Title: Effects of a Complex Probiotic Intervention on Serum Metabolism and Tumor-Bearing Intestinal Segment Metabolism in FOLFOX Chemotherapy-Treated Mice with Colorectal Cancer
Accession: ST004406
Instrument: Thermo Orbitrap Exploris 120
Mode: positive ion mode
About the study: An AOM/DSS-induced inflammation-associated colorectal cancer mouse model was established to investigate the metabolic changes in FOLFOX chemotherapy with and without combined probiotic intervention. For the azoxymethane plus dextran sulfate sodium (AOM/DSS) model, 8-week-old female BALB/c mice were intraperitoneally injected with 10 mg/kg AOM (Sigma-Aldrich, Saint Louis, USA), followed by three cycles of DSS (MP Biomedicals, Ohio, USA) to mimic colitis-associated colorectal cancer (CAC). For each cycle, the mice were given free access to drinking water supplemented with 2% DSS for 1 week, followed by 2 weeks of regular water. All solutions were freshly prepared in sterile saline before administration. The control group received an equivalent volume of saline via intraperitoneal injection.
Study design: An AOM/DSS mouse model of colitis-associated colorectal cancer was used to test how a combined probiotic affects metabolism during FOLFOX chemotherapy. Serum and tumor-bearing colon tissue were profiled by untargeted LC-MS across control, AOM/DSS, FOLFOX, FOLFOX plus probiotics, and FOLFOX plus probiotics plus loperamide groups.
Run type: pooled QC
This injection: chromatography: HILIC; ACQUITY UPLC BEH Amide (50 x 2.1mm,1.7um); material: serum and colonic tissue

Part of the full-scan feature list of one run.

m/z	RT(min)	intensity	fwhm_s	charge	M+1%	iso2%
74.096	0.20	1.5e7	15	-	-	-
702.212	0.25	3.9e8	3	1	67	51
776.231	0.25	2.3e8	2	1	72	57
850.250	0.25	9.4e7	3	1	80	66
642.209	0.25	5.8e7	2	1	55	42
716.228	0.25	4.6e7	2	1	66	48
568.191	0.25	4.2e7	3	1	49	31
790.247	0.25	2.3e7	2	1	71	63
610.183	0.25	1.9e7	3	-	-	-
78.024	0.25	1.8e7	3	-	-	-
536.164	0.25	1.6e7	2	-	-	-
730.244	0.25	1.6e7	2	1	58	44
86.248	0.25	1.1e7	2	-	-	-
864.265	0.25	9.5e6	2	1	73	63
804.262	0.25	9.2e6	3	1	71	59
86.360	0.25	6.7e6	2	-	-	-
686.178	0.25	6.0e6	2	1	54	-
684.202	0.25	5.9e6	3	1	54	-
613.163	0.25	4.5e6	3	-	-	-
86.470	0.25	4.4e6	2	-	-	-
308.025	0.25	3.9e6	3	-	-	-
736.542	0.25	3.7e6	3	1	59	-
94.473	0.25	3.5e6	3	-	-	-
628.193	0.26	4.0e8	3	1	60	42
554.175	0.26	2.5e8	3	1	48	33
371.101	0.26	6.9e7	3	1	30	18
924.268	0.26	3.2e7	3	1	85	72
463.130	0.26	2.4e7	3	1	45	27
480.157	0.26	2.0e7	3	1	38	27
708.511	0.26	1.9e7	3	1	55	11
537.147	0.26	1.9e7	2	1	46	-
408.293	0.26	1.8e7	2	-	-	-
445.119	0.26	1.8e7	3	1	40	19
656.225	0.26	1.6e7	3	1	67	40
429.372	0.26	1.6e7	3	-	-	-
998.287	0.26	1.4e7	3	1	99	84
680.479	0.26	1.2e7	3	1	47	11
223.063	0.26	1.1e7	3	-	-	-
355.069	0.26	1.1e7	3	1	30	-
582.206	0.26	8.9e6	3	1	53	35
663.453	0.26	8.5e6	3	1	50	-
519.138	0.26	8.2e6	3	1	55	28
649.123	0.26	7.7e6	3	1	55	-
575.104	0.26	7.5e6	2	-	-	-
430.378	0.26	7.5e6	3	1	20	-
248.058	0.26	7.0e6	3	-	-	-
297.082	0.26	7.0e6	3	-	-	-
494.172	0.26	6.8e6	3	1	35	-
1073.307	0.26	6.6e6	3	1	107	63
723.142	0.26	6.2e6	3	1	63	48
70.022	0.26	6.1e6	3	-	-	-
1072.306	0.26	6.0e6	3	-	-	-
612.165	0.26	4.7e6	3	-	-	-
611.166	0.26	4.7e6	2	-	-	-
593.157	0.26	4.3e6	3	-	-	-
299.061	0.26	4.0e6	3	-	-	-
878.281	0.26	3.9e6	3	-	-	-
879.282	0.26	3.9e6	3	1	79	-
502.316	0.27	5.2e7	2	-	-	-
421.317	0.27	4.9e7	2	-	-	-
530.347	0.27	4.7e7	2	1	35	6
393.286	0.27	3.7e7	2	-	-	-
376.259	0.27	1.7e7	2	-	-	-
340.230	0.27	5.9e6	2	-	-	-
504.321	0.27	3.8e6	3	-	-	-
460.269	0.28	2.1e8	2	1	29	-
415.211	0.28	1.5e8	2	1	26	4
432.237	0.28	1.3e8	2	1	26	-
502.373	0.28	3.0e7	2	-	-	-
173.085	0.28	1.4e7	3	-	-	-
437.193	0.28	1.4e7	5	-	-	-
296.258	0.28	1.1e7	3	-	-	-
298.274	0.28	5.8e6	3	-	-	-
280.263	0.28	4.7e6	3	-	-	-
424.363	0.28	4.0e6	3	-	-	-
228.195	0.29	8.9e6	3	-	-	-
821.528	0.30	7.9e6	3	-	-	-
846.538	0.30	4.6e6	3	-	-	-
634.452	0.30	4.0e6	2	1	30	-
758.568	0.31	3.2e8	2	1	46	-
760.582	0.31	2.8e8	2	1	42	11
732.553	0.31	9.0e7	3	1	44	-
756.553	0.31	2.4e7	4	1	47	-
84.286	0.31	1.5e7	2	-	-	-
718.574	0.31	1.1e7	2	1	42	17
724.527	0.31	1.1e7	2	1	45	21
768.551	0.31	7.7e6	5	1	47	30
746.567	0.31	7.3e6	3	1	53	18
84.621	0.31	5.2e6	2	-	-	-
744.552	0.31	4.8e6	3	1	43	-
764.521	0.31	4.4e6	2	1	34	-
734.567	0.33	5.2e7	3	1	41	10
706.537	0.33	1.9e7	3	1	45	9
730.537	0.33	1.4e7	4	1	43	-
720.552	0.33	6.2e6	3	1	42	-
704.521	0.33	4.7e6	3	1	44	-
718.536	0.33	3.6e6	3	1	51	-
796.524	0.34	1.2e7	4	1	49	-
754.536	0.34	8.6e6	6	1	43	-
798.539	0.35	1.1e7	4	1	44	16
